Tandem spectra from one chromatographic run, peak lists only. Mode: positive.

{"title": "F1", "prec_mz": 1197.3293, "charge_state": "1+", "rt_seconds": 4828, "msms": {"636.5696": 14, "661.6852": 17, "789.7823": 14, "933.6849": 17, "1054.3163": 17, "1112.8870": 17, "1137.4897": 32, "1138.1633": 18, "1179.3628": 100, "1180.2235": 38}}

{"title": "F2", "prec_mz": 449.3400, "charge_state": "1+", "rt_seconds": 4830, "msms": {"142.1644": 27, "289.2669": 49, "290.2088": 93, "291.2360": 71, "309.2653": 39, "389.3784": 52, "390.4068": 33, "431.4254": 100, "432.3328": 33, "433.2829": 19}}

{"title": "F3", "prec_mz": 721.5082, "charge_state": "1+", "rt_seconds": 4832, "msms": {"183.9994": 33, "595.3959": 62, "597.5883": 28, "661.4807": 39, "662.2847": 30, "663.6484": 34, "703.0223": 57, "703.6691": 100, "704.6560": 40, "705.5715": 32}}

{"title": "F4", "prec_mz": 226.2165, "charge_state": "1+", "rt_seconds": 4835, "msms": {"100.1168": 22, "123.1476": 4, "141.1591": 12, "150.1626": 27, "166.1435": 68, "167.1148": 100, "167.9453": 7, "184.1523": 12, "208.1249": 42, "209.1176": 10}}

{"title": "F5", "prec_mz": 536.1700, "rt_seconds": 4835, "msms": {"149.0451": 37, "167.0556": 13, "281.0516": 47, "299.0622": 100, "320.9198": 12, "344.9768": 11, "359.0290": 16, "415.0372": 52, "417.8576": 32, "476.8709": 71}}

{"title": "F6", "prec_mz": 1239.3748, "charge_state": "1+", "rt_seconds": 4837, "msms": {"434.3624": 58, "855.6477": 65, "872.9543": 55, "1151.9054": 67, "1154.3376": 89, "1155.0570": 83, "1177.6348": 56, "1196.7507": 59, "1221.5250": 100, "1222.2592": 77}}

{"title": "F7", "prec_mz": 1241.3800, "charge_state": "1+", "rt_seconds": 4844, "msms": {"697.7760": 33, "743.7384": 26, "832.7711": 36, "903.7172": 43, "1156.3414": 22, "1165.8042": 21, "1181.3383": 36, "1197.0883": 33, "1205.6620": 24, "1224.0310": 100}}

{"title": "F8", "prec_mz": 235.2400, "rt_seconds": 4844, "msms": {"95.0857": 3, "105.0336": 7, "109.1015": 2, "118.1228": 100, "132.9631": 4, "156.9993": 5, "179.1068": 12, "193.0207": 9, "207.0806": 9, "217.1953": 3}}

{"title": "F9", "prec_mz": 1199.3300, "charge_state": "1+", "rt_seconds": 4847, "msms": {"594.6521": 39, "735.9414": 35, "865.0983": 36, "946.6876": 42, "999.7025": 34, "1061.3140": 40, "1139.8921": 64, "1154.3112": 52, "1181.2589": 100, "1182.1576": 35}}

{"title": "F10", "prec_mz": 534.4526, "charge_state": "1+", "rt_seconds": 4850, "msms": {"288.9102": 21, "306.9178": 12, "320.9188": 12, "322.9160": 17, "347.9240": 19, "415.8604": 42, "433.8698": 15, "474.8734": 100, "475.8752": 22, "492.8822": 47}}

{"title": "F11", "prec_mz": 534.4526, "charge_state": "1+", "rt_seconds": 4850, "msms": {"296.3007": 24, "393.4417": 25, "415.8474": 29, "449.2321": 33, "474.0901": 78, "475.0030": 50, "476.0826": 45, "498.3722": 25, "516.3733": 100, "517.3489": 89}}

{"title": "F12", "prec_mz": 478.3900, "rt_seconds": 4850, "msms": {"263.9016": 17, "281.9128": 9, "304.9049": 15, "322.9149": 36, "359.8436": 5, "360.8391": 64, "378.8471": 4, "418.8565": 12, "419.8531": 100, "437.8656": 3}}

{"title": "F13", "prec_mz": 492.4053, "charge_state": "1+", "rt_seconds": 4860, "msms": {"404.2173": 8, "405.3330": 6, "432.3451": 17, "433.3530": 11, "434.3900": 12, "447.4168": 100, "451.3235": 7, "474.4493": 43, "475.4110": 32, "483.4418": 9}}

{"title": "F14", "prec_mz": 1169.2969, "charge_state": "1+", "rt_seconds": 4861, "msms": {"410.9160": 28, "584.3081": 40, "784.7412": 34, "823.8821": 30, "857.7423": 30, "1085.5725": 40, "1126.7756": 37, "1134.1948": 29, "1152.0933": 100, "1153.1405": 34}}

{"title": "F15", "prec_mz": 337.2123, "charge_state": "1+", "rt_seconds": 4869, "msms": {"235.0991": 13, "277.1944": 32, "278.2779": 9, "279.1634": 16, "291.2108": 10, "295.1459": 26, "301.3218": 23, "319.2915": 100, "320.1122": 22, "337.2134": 46}}

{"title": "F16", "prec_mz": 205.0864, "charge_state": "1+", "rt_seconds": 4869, "msms": {"105.0675": 83, "157.0389": 100, "159.1176": 100}}

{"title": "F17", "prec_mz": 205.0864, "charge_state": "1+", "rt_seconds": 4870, "msms": {"129.0789": 21, "135.0601": 11, "144.1552": 16, "149.0524": 100, "161.1947": 22, "162.0628": 14, "163.1073": 32, "164.0102": 22, "177.0009": 18, "188.2038": 46}}

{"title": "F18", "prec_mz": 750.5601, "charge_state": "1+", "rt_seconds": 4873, "msms": {"390.4059": 24, "412.3498": 13, "609.6679": 9, "626.7471": 21, "652.7209": 12, "689.9440": 8, "690.7756": 8, "707.6066": 100, "732.7313": 31, "733.5934": 13}}

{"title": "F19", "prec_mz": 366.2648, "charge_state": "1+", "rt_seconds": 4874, "msms": {"239.1906": 10, "303.1758": 10, "306.1346": 59, "307.1242": 8, "308.2172": 18, "321.3471": 14, "322.2019": 15, "330.3492": 13, "348.3273": 100, "349.2235": 76}}

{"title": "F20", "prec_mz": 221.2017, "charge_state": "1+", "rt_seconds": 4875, "msms": {"118.1312": 15, "151.1885": 8, "161.1350": 29, "163.2010": 23, "165.0757": 8, "178.2069": 8, "179.1405": 29, "185.1849": 14, "193.1847": 31, "203.2206": 100}}

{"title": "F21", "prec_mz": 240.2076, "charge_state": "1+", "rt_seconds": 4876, "msms": {"100.1120": 42, "141.1814": 7, "143.0562": 3, "164.2034": 3, "180.1187": 7, "181.1630": 100, "181.8770": 10, "198.2083": 5, "222.2253": 12, "223.2271": 8}}

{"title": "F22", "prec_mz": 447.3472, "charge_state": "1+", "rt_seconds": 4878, "msms": {"85.1089": 13, "99.0646": 12, "141.0836": 55, "148.9497": 5, "289.0608": 100, "307.1435": 31, "387.1442": 2, "431.1857": 5}}

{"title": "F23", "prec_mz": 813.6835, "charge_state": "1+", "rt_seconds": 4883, "msms": {"184.0238": 100, "184.7870": 5, "208.0195": 9, "606.8119": 5, "628.6663": 5, "726.5930": 10, "728.5453": 8, "753.6554": 8, "754.7203": 7, "795.7579": 41}}

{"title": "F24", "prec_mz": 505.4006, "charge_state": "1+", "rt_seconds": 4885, "msms": {"282.0956": 8, "283.1063": 8, "431.3156": 7, "445.2694": 29, "446.2285": 8, "447.2771": 16, "487.3760": 100, "488.5696": 30, "497.0234": 23, "505.3976": 99}}

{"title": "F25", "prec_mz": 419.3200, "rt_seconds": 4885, "msms": {"91.0543": 2, "117.0700": 15, "149.0235": 18, "335.8331": 2, "359.8316": 4, "360.8391": 100, "378.8497": 5}}

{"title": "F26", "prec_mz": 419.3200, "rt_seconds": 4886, "msms": {"127.1709": 49, "149.0036": 14, "221.1964": 12, "275.1182": 100, "293.1869": 28, "297.2970": 19, "359.1491": 13, "383.3596": 11, "401.3729": 43, "402.4329": 11}}

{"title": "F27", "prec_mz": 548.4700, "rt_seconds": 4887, "msms": {"97.1011": 20, "111.1172": 20, "133.0861": 40, "148.8263": 19, "306.1405": 34, "327.1541": 22, "419.8486": 26, "454.9196": 21, "463.1288": 19, "548.4639": 100}}

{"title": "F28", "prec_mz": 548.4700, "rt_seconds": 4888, "msms": {"444.8092": 11, "461.2033": 14, "475.3785": 37, "488.2567": 27, "489.2147": 20, "490.2400": 23, "491.2380": 10, "504.0112": 9, "530.5244": 100, "531.6093": 69}}

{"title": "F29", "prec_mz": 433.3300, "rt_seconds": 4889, "msms": {"127.0189": 35, "141.1146": 31, "275.1935": 47, "289.1325": 48, "307.1320": 18, "320.9237": 100, "322.9196": 66, "373.1263": 19, "415.3333": 53, "416.2737": 29}}

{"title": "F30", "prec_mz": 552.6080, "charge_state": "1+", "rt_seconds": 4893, "msms": {"296.3456": 43, "297.3095": 10, "313.1577": 8, "492.3876": 9, "496.3831": 23, "534.6636": 100, "535.6332": 69}}

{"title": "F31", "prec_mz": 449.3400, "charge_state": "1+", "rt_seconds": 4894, "msms": {"141.0716": 35, "142.1275": 39, "289.3134": 19, "290.2094": 51, "291.2149": 48, "309.2151": 21, "389.2303": 43, "391.3477": 24, "431.4519": 100, "432.3387": 40}}

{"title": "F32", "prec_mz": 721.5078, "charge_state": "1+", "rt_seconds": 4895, "msms": {"184.1104": 31, "595.5392": 57, "597.6967": 40, "606.7609": 27, "660.9800": 34, "661.6344": 49, "662.5101": 27, "703.0446": 25, "703.6816": 100, "704.6609": 69}}

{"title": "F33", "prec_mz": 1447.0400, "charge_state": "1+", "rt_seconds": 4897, "msms": {"853.5891": 81, "854.6533": 61, "871.6793": 77, "872.4692": 100, "873.5145": 26, "881.6848": 19, "1386.6326": 18, "1416.5989": 20, "1428.6071": 36, "1429.6351": 43}}

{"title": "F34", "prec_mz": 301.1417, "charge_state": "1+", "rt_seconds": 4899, "msms": {"227.0739": 9, "240.2788": 48, "241.1346": 40, "243.2289": 20, "245.1496": 10, "257.0252": 16, "258.1335": 13, "259.1418": 12, "283.1859": 100, "284.2400": 25}}

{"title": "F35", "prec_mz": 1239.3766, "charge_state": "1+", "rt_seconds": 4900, "msms": {"637.4542": 54, "653.7009": 66, "778.0424": 48, "1014.3170": 42, "1057.5725": 36, "1066.7496": 32, "1180.0212": 54, "1196.8192": 47, "1204.3530": 59, "1222.3174": 100}}

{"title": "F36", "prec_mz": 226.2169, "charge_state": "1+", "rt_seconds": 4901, "msms": {"123.1221": 3, "141.1657": 14, "155.0800": 5, "166.0745": 54, "167.1525": 100, "168.1535": 4, "182.1287": 3, "184.1393": 8, "208.1740": 33, "209.1278": 14}}

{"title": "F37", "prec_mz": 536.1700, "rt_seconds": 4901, "msms": {"149.0450": 41, "167.0558": 13, "281.0514": 51, "299.0620": 100, "320.9197": 12, "344.9765": 12, "359.0289": 15, "415.0370": 50, "417.8576": 31, "476.8707": 70}}

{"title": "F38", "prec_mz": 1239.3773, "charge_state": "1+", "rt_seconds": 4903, "msms": {"843.4733": 83, "895.6641": 65, "906.0719": 63, "1007.8822": 75, "1018.1552": 59, "1082.4667": 76, "1179.8436": 94, "1221.3458": 100, "1222.2192": 74, "1223.0890": 68}}

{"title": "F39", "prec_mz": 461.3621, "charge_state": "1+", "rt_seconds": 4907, "msms": {"85.0818": 29, "99.0647": 36, "141.0424": 53, "155.0499": 52, "289.0972": 100, "303.1630": 84, "307.2202": 42, "321.2596": 31, "401.2229": 29, "443.2490": 68}}

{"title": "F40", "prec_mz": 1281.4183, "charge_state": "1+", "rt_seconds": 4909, "msms": {"1121.0863": 53, "1149.3973": 45, "1219.4952": 73, "1221.3538": 56, "1222.4230": 100, "1223.5182": 57, "1237.6774": 49, "1246.5267": 79, "1263.0183": 76, "1265.1487": 80}}

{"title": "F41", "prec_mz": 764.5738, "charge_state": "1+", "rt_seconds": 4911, "msms": {"623.6709": 40, "640.6737": 45, "704.5500": 51, "705.5013": 47, "706.6560": 34, "721.5862": 51, "730.1973": 24, "746.7313": 100, "747.5060": 52, "748.7214": 22}}

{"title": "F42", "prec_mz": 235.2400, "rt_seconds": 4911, "msms": {"105.0335": 3, "118.1228": 100, "132.1386": 3, "179.1064": 3, "193.0206": 14, "207.0811": 2, "217.1951": 3}}

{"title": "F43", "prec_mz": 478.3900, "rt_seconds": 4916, "msms": {"263.9019": 16, "281.9128": 11, "304.9050": 19, "322.9152": 41, "359.8478": 3, "360.8393": 64, "378.8479": 2, "418.8579": 9, "419.8531": 100, "437.8621": 4}}

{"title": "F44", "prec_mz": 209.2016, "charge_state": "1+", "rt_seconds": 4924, "msms": {"103.1234": 2, "137.1758": 2, "149.0491": 58, "151.1493": 5, "153.1425": 4, "166.9256": 41, "173.2038": 2, "181.1525": 3, "191.1081": 100}}

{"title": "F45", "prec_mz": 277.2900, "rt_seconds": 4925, "msms": {"132.1606": 37, "146.0987": 100, "203.0097": 2, "217.1046": 4, "231.0913": 2, "235.1197": 7, "259.1856": 13, "260.1583": 4}}

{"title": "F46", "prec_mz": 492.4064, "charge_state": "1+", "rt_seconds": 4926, "msms": {"431.7834": 16, "432.4221": 15, "433.1780": 19, "434.3345": 15, "447.3619": 100, "449.2042": 12, "449.9886": 16, "474.4280": 72, "475.3777": 31, "483.9007": 25}}

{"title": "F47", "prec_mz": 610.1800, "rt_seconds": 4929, "msms": {"149.0451": 9, "221.0847": 17, "239.0953": 12, "281.0514": 8, "285.0100": 13, "299.0623": 18, "355.0706": 100, "400.9851": 6, "415.0371": 11, "418.9949": 5}}

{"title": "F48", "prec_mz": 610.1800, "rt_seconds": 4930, "msms": {"221.0392": 4, "281.0181": 6, "355.0304": 100, "355.7831": 2, "371.1031": 6, "550.0286": 3, "577.2827": 6, "591.7129": 12, "592.6965": 7, "593.3323": 5}}

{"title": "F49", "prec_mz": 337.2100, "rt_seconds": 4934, "msms": {"207.1875": 12, "235.2473": 13, "277.2826": 39, "278.2386": 15, "279.2068": 29, "293.1952": 13, "295.2560": 33, "301.2626": 25, "319.2406": 100, "320.1949": 33}}

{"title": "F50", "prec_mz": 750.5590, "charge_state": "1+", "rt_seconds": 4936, "msms": {"390.2944": 18, "412.3205": 11, "441.4256": 7, "609.6253": 9, "626.6373": 20, "690.6454": 12, "691.4800": 7, "707.6025": 100, "732.7003": 22, "733.7083": 11}}

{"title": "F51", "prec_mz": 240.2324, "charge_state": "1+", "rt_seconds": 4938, "msms": {"100.0978": 44, "164.1626": 5, "169.1186": 4, "180.1266": 9, "181.1704": 100, "181.8254": 10, "196.1888": 3, "198.1342": 5, "222.2286": 15, "223.1874": 8}}

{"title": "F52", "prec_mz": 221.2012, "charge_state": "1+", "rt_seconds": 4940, "msms": {"143.1825": 5, "161.1245": 20, "162.0586": 4, "163.1101": 13, "165.1670": 8, "175.1444": 7, "179.1920": 11, "193.2250": 7, "203.1602": 100, "204.2090": 10}}

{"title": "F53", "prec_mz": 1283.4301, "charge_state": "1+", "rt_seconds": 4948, "msms": {"393.2816": 31, "703.7869": 29, "759.5822": 37, "971.8971": 35, "1191.6771": 32, "1223.2373": 63, "1243.5057": 25, "1252.7604": 34, "1265.9541": 100, "1266.5963": 32}}

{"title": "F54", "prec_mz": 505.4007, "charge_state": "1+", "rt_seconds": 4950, "msms": {"281.1082": 11, "283.1029": 11, "421.1075": 9, "445.2805": 41, "446.2700": 22, "447.2951": 16, "448.4358": 10, "487.4221": 100, "488.4089": 34, "497.0388": 32}}

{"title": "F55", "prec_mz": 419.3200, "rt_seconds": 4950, "msms": {"117.0700": 14, "149.0235": 17, "335.8312": 3, "359.8394": 3, "360.8393": 100, "378.8507": 5, "419.3162": 3}}

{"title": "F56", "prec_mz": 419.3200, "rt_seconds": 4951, "msms": {"127.1380": 33, "148.9682": 18, "221.0728": 12, "275.0362": 100, "293.2816": 30, "297.2282": 19, "359.0981": 21, "361.0754": 9, "401.2626": 39, "402.2735": 15}}

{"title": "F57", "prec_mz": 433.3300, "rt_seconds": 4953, "msms": {"98.9844": 100, "149.0236": 4, "208.9530": 11, "210.9505": 11, "392.8497": 2}}

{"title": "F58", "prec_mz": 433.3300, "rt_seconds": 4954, "msms": {"127.1366": 29, "141.1822": 17, "275.1309": 59, "289.2220": 37, "293.2903": 21, "320.9439": 100, "322.9388": 67, "373.1790": 15, "415.2755": 50, "416.2686": 19}}

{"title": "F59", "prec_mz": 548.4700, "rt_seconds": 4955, "msms": {"463.2350": 11, "475.4860": 30, "488.0908": 37, "489.3185": 32, "490.3499": 17, "504.4501": 11, "505.8293": 9, "530.4079": 59, "531.3581": 100, "532.2225": 12}}

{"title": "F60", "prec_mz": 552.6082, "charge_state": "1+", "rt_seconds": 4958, "msms": {"296.2896": 41, "297.3542": 9, "313.1749": 8, "492.4607": 7, "493.2486": 6, "496.3214": 24, "534.6503": 100, "535.6304": 75}}

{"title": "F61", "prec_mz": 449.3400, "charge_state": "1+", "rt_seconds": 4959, "msms": {"141.0352": 34, "289.0522": 19, "290.1402": 63, "291.2332": 41, "309.2383": 18, "389.2554": 45, "390.2208": 21, "391.2491": 17, "431.3962": 100, "432.3403": 25}}

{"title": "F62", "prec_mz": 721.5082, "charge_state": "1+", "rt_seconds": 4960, "msms": {"184.0664": 55, "595.4897": 82, "597.6687": 34, "661.7971": 47, "662.6605": 33, "679.5699": 34, "703.0219": 83, "703.7444": 100, "704.6259": 65, "705.5262": 28}}

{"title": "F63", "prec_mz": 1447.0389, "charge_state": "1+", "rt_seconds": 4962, "msms": {"854.6349": 52, "855.5519": 44, "871.4835": 100, "872.7509": 43, "873.7063": 31, "874.6628": 24, "1312.6492": 27, "1388.1024": 51, "1430.5364": 28, "1431.5479": 25}}

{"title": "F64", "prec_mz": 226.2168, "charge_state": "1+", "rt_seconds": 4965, "msms": {"86.1090": 26, "141.1695": 13, "150.0500": 19, "155.0560": 4, "166.0409": 82, "167.1088": 100, "168.2186": 8, "184.1847": 9, "208.0882": 36, "209.1753": 22}}

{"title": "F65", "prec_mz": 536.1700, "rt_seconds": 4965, "msms": {"149.0451": 39, "167.0557": 15, "281.0515": 49, "299.0622": 100, "320.9199": 14, "344.9771": 13, "359.0288": 15, "415.0370": 52, "417.8578": 33, "476.8709": 69}}

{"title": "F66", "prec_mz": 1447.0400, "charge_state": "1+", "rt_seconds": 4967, "msms": {"576.6519": 21, "853.6470": 98, "854.5194": 38, "871.6364": 87, "872.5277": 100, "873.6312": 18, "1345.3839": 15, "1362.0857": 14, "1402.9778": 16, "1429.5935": 15}}

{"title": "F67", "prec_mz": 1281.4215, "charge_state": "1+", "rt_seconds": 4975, "msms": {"838.6487": 75, "884.2023": 53, "1029.8986": 54, "1150.3203": 52, "1194.4976": 77, "1208.2791": 60, "1222.3439": 100, "1229.3859": 99, "1247.5161": 62, "1265.2844": 58}}

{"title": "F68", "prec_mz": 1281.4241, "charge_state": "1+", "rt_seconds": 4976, "msms": {"679.5485": 55, "931.7644": 49, "1073.6821": 80, "1093.8361": 54, "1117.9061": 57, "1131.6847": 75, "1194.6818": 61, "1221.3502": 85, "1263.4403": 100, "1264.1381": 64}}

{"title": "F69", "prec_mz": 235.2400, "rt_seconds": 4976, "msms": {"95.0857": 2, "105.0336": 8, "118.1228": 100, "156.9994": 5, "179.1068": 9, "193.0206": 11, "207.0804": 8, "217.1949": 4}}

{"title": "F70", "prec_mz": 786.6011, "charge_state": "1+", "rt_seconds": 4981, "msms": {"184.0433": 100, "504.5198": 3, "645.7492": 2, "726.6080": 3, "728.7000": 4, "768.2150": 4, "768.9330": 7, "769.7744": 4}}

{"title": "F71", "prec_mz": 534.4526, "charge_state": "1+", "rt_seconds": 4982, "msms": {"288.9093": 100, "300.9102": 55, "306.9200": 52, "318.9233": 27, "322.9167": 20, "356.8475": 26, "415.8613": 81, "433.8712": 24, "474.8722": 70, "492.8818": 43}}

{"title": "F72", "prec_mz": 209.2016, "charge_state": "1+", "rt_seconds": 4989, "msms": {"139.1434": 5, "149.0310": 56, "151.1335": 7, "165.1428": 4, "166.1647": 3, "167.0403": 31, "167.9254": 5, "173.1235": 3, "191.0611": 100, "191.8452": 7}}

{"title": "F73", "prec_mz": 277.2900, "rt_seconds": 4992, "msms": {"132.0615": 42, "146.1250": 100, "193.1816": 3, "203.1369": 4, "217.0967": 6, "219.2189": 4, "231.2266": 4, "235.2295": 4, "259.1873": 17, "260.1868": 4}}

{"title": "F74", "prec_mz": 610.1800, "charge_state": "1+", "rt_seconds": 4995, "msms": {"149.0450": 16, "221.0845": 25, "239.0951": 20, "281.0515": 11, "285.0100": 29, "299.0622": 23, "355.0704": 100, "400.9849": 10, "415.0374": 11, "591.6642": 12}}

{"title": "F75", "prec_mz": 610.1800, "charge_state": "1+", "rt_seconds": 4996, "msms": {"221.1219": 4, "281.0016": 4, "355.0855": 100, "371.1162": 5, "550.2543": 3, "577.1339": 6, "591.6642": 12, "592.6631": 8, "593.4246": 5}}

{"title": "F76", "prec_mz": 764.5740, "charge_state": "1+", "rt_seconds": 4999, "msms": {"623.6730": 29, "625.5160": 32, "640.8214": 32, "679.6915": 30, "705.5491": 56, "706.7925": 37, "721.7256": 45, "728.5487": 34, "746.5341": 100, "747.7528": 58}}

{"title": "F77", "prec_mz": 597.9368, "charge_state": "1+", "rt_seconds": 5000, "msms": {"448.2565": 15, "513.3395": 18, "537.6168": 62, "538.4663": 33, "539.6143": 19, "554.5593": 20, "563.5351": 24, "579.6035": 35, "580.4222": 100, "581.4669": 93}}

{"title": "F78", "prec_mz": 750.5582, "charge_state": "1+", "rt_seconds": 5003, "msms": {"390.2663": 21, "609.5673": 12, "626.7474": 22, "652.6315": 8, "663.4049": 8, "665.4308": 7, "690.6436": 9, "707.6208": 100, "732.7358": 33, "733.7915": 8}}

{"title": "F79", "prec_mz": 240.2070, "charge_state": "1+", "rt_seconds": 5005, "msms": {"100.1337": 34, "164.1476": 3, "180.1516": 7, "181.1661": 100, "182.1355": 2, "198.1637": 3, "222.2251": 12, "223.2112": 4}}

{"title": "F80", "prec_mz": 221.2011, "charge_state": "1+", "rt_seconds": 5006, "msms": {"118.0921": 10, "147.1200": 10, "161.0478": 33, "163.1413": 14, "175.2222": 11, "177.1577": 7, "179.2156": 9, "193.1143": 18, "203.1152": 100, "204.0421": 13}}

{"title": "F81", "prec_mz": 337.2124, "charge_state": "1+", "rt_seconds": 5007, "msms": {"252.2332": 13, "263.2409": 8, "277.1306": 34, "278.0599": 8, "291.3599": 11, "295.2455": 13, "301.2310": 8, "309.2437": 8, "319.2656": 100, "320.2243": 13}}

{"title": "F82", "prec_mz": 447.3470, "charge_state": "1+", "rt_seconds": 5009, "msms": {"85.1056": 14, "99.0927": 13, "141.0842": 60, "148.9946": 4, "286.9933": 2, "289.0811": 100, "307.1613": 27, "429.4159": 4, "430.3983": 2, "431.2150": 5}}

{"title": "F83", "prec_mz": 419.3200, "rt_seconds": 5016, "msms": {"117.0701": 15, "149.0236": 18, "335.8311": 2, "359.8371": 4, "360.8395": 100, "378.8510": 4}}

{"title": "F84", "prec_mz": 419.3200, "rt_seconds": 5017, "msms": {"149.0213": 11, "221.2216": 12, "275.1161": 100, "293.1369": 33, "297.2397": 22, "359.1655": 17, "360.1433": 11, "361.0883": 17, "401.2993": 64, "402.2833": 17}}

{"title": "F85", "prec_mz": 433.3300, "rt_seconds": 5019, "msms": {"127.1150": 37, "141.1690": 32, "275.1860": 40, "289.1826": 58, "293.2728": 21, "320.9720": 100, "322.9460": 88, "373.2893": 35, "415.3562": 66, "416.3388": 50}}

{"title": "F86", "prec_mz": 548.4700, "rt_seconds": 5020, "msms": {"475.2951": 48, "485.4552": 9, "488.3182": 34, "489.2107": 15, "490.3742": 21, "491.4862": 11, "504.4441": 12, "512.9109": 12, "530.5911": 100, "531.5286": 50}}

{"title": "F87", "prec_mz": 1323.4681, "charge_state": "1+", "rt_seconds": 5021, "msms": {"718.6218": 32, "738.0416": 25, "879.6864": 33, "1123.0676": 49, "1161.0406": 47, "1163.2729": 26, "1238.4819": 26, "1264.2023": 27, "1279.9778": 51, "1306.8519": 100}}

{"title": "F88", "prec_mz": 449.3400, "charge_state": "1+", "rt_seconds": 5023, "msms": {"141.1274": 36, "142.1755": 27, "289.3328": 20, "290.2156": 45, "291.2454": 49, "309.3111": 15, "389.2687": 40, "391.1831": 14, "431.4014": 100, "432.3275": 22}}

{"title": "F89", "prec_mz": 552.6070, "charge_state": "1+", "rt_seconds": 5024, "msms": {"296.3406": 45, "297.3159": 15, "493.2312": 11, "496.3964": 22, "534.6668": 100, "535.6514": 72}}

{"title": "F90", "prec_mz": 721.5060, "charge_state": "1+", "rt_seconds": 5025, "msms": {"183.9886": 62, "580.6328": 36, "595.4025": 31, "597.5189": 47, "660.7188": 27, "661.4760": 71, "663.4614": 37, "702.7196": 49, "703.6318": 100, "704.6317": 76}}

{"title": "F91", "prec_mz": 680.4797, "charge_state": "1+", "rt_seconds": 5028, "msms": {"560.1664": 15, "568.3259": 11, "593.6968": 12, "620.7107": 26, "622.6068": 11, "624.5588": 24, "636.5833": 10, "644.5657": 12, "662.6368": 100, "663.6755": 53}}

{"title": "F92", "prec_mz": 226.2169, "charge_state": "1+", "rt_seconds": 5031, "msms": {"86.0804": 26, "123.1325": 4, "141.1344": 17, "150.1241": 20, "166.0824": 74, "167.1625": 100, "169.2129": 4, "184.2343": 12, "208.0888": 35, "209.1671": 18}}

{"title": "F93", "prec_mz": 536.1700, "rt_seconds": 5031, "msms": {"149.0452": 39, "167.0558": 15, "281.0518": 49, "299.0624": 100, "320.9200": 11, "344.9774": 13, "359.0294": 17, "415.0374": 55, "417.8580": 32, "476.8712": 67}}

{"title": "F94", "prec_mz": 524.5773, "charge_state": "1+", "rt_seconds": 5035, "msms": {"268.3245": 22, "296.3119": 24, "463.2299": 7, "464.3737": 32, "465.3436": 14, "466.4373": 8, "467.1540": 9, "481.3284": 14, "506.5331": 100, "507.5382": 91}}

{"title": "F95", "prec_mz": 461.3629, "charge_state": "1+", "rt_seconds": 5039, "msms": {"99.1192": 26, "141.0812": 70, "155.1244": 46, "289.3267": 93, "303.0780": 100, "307.2401": 46, "321.3328": 36, "401.1923": 41, "443.3820": 78, "444.3048": 34}}

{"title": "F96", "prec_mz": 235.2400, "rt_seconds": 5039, "msms": {"105.0336": 3, "118.1228": 100, "132.1384": 3, "179.1070": 2, "193.0204": 15, "207.0803": 3, "217.1952": 4}}

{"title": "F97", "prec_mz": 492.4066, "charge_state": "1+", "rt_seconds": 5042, "msms": {"406.9910": 17, "408.1900": 10, "432.1418": 35, "433.1864": 21, "447.3836": 100, "448.4054": 14, "449.4404": 10, "457.4502": 10, "474.4026": 78, "475.3262": 50}}

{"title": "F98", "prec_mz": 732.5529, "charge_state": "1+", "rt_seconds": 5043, "msms": {"184.0630": 100, "393.4066": 5, "547.4938": 6, "591.7088": 10, "647.3217": 6, "672.2958": 12, "674.7540": 6, "714.1686": 13, "714.8236": 25, "715.6846": 53}}

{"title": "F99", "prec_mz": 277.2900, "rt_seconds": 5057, "msms": {"132.0977": 29, "146.1264": 100, "203.1150": 4, "217.1649": 3, "221.0677": 3, "235.1701": 6, "259.2140": 17, "260.1921": 3}}

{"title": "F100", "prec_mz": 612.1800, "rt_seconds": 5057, "msms": {"149.0450": 15, "221.0843": 19, "239.0952": 15, "285.0102": 11, "299.0619": 16, "301.0597": 11, "355.0701": 59, "356.0707": 34, "357.0677": 100, "417.0353": 12}}

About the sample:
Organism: Homo sapiens
Instrument: LTQ Orbitrap Velos
Preparation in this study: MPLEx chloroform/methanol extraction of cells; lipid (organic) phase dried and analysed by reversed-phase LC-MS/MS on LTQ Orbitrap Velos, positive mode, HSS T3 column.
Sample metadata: time: 48 h; method: lipidomics, positive mode, LC-MS/MS, LTQ Orbitrap Velos; treatment: icMERS-CoV infection; material: primary human airway epithelial cells; extract: MPLEx chloroform/methanol, lipid phase
Title: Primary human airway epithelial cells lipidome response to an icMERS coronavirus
